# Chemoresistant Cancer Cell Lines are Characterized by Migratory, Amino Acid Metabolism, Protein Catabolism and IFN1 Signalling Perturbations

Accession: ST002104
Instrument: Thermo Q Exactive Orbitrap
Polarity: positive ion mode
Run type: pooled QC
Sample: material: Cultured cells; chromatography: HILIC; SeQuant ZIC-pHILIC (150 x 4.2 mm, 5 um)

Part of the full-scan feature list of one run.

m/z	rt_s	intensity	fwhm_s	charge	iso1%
323.1058	431	8.3e5	5	-	-
197.1034	432	1.5e6	13	-	-
229.1184	433	1.6e6	14	-	-
178.0336	433	1.4e6	11	-	-
206.0483	433	1.2e6	10	-	-
146.0812	433	1.1e6	10	-	-
759.5715	433	9.9e5	30	-	-
580.9681	434	9.2e5	15	-	-
180.0448	435	1.6e6	15	-	-
733.5562	435	1.5e6	19	1	52
250.0932	435	1.0e6	11	-	-
130.0322	435	8.4e5	9	-	-
682.5733	436	1.6e6	18	-	-
579.9690	437	2.1e6	24	-	-
128.0424	437	1.4e6	11	-	-
1099.0015	437	1.1e6	13	-	-
622.9899	437	1.0e6	22	-	-
581.9675	438	2.3e6	21	-	-
762.5913	438	1.1e6	21	-	-
619.9873	438	2.3e6	20	1	47
224.0222	438	2.0e6	9	-	-
1097.9983	438	8.7e5	6	-	-
519.0391	439	1.6e6	24	-	-
520.0417	439	1.2e6	15	-	-
703.5728	439	1.1e6	26	-	-
1099.9990	439	8.5e5	5	-	-
206.9960	439	8.4e5	13	-	-
508.7053	439	8.2e5	25	-	-
160.0425	440	2.4e6	22	-	-
718.5733	440	8.2e5	22	-	-
518.0441	441	2.2e6	17	-	-
517.0397	442	2.0e6	21	-	-
478.1078	444	1.9e6	16	-	-
623.9849	444	9.5e5	20	-	-
140.0820	446	1.7e6	11	-	-
104.0707	446	1.3e6	25	-	-
214.0999	446	9.1e5	32	-	-
85.0284	447	2.0e6	7	-	-
149.0232	447	9.8e5	32	-	-
147.0765	448	1.5e6	20	-	-
174.0584	448	1.3e6	16	-	-
391.2839	448	1.3e6	48	-	-
814.6272	448	8.5e5	20	-	-
244.1544	448	3.7e6	12	-	-
233.0920	448	1.0e6	12	-	-
302.1234	448	8.1e5	15	-	-
232.1162	451	1.6e6	13	-	-
154.0499	451	1.3e6	13	-	-
374.7493	451	1.1e6	25	-	-
146.9607	451	8.4e5	13	-	-
85.0283	452	2.3e6	4	-	-
224.0585	452	8.5e5	18	-	-
283.8177	454	3.9e6	80	-	-
144.9726	454	2.1e6	25	-	-
146.9925	454	1.4e6	13	-	-
121.0397	454	9.0e5	13	-	-
156.0768	454	8.0e5	19	-	-
311.0735	455	1.5e6	11	-	-
289.0916	456	3.3e6	15	-	-
85.0283	456	2.6e6	4	-	-
146.9896	456	1.2e6	13	-	-
242.1124	456	8.5e5	17	-	-
139.0502	457	2.6e6	19	-	-
145.0047	457	1.6e6	5	-	-
144.9605	457	1.5e6	24	-	-
325.8488	458	4.2e6	145	-	-
453.1880	458	9.1e5	14	-	-
180.1021	458	8.9e5	15	-	-
244.2634	458	1.3e6	40	-	-
212.8972	458	1.1e6	21	-	-
243.1030	458	8.8e5	11	-	-
121.9580	458	8.1e5	19	-	-
144.9664	459	2.1e6	20	-	-
145.0270	459	1.6e6	34	-	-
374.2360	459	1.4e6	26	-	-
146.9996	459	9.5e5	6	-	-
255.0973	459	8.7e5	24	-	-
232.0646	460	1.1e6	7	-	-
275.0561	460	1.0e6	12	-	-
271.0744	461	4.0e6	21	-	-
450.8947	461	2.9e6	13	-	-
170.0213	461	2.5e6	12	-	-
541.8258	461	1.7e6	6	-	-
195.0817	461	1.6e6	10	-	-
472.3757	461	9.5e5	11	-	-
132.1020	461	9.5e5	40	-	-
396.2488	462	3.7e6	15	-	-
209.1023	462	9.6e5	15	-	-
137.0459	463	5.2e6	15	-	-
452.8930	463	4.3e6	12	-	-
171.0784	463	3.5e6	11	-	-
273.0583	463	1.6e6	15	-	-
701.4914	463	1.2e6	19	-	-
171.2077	463	1.1e6	13	-	-
346.1441	464	2.6e6	14	-	-
219.0797	464	1.6e6	10	-	-
138.0547	464	1.1e6	8	-	-
397.1775	465	2.9e6	13	1	31
124.0757	465	2.5e6	15	-	-
454.8915	465	2.0e6	12	-	-
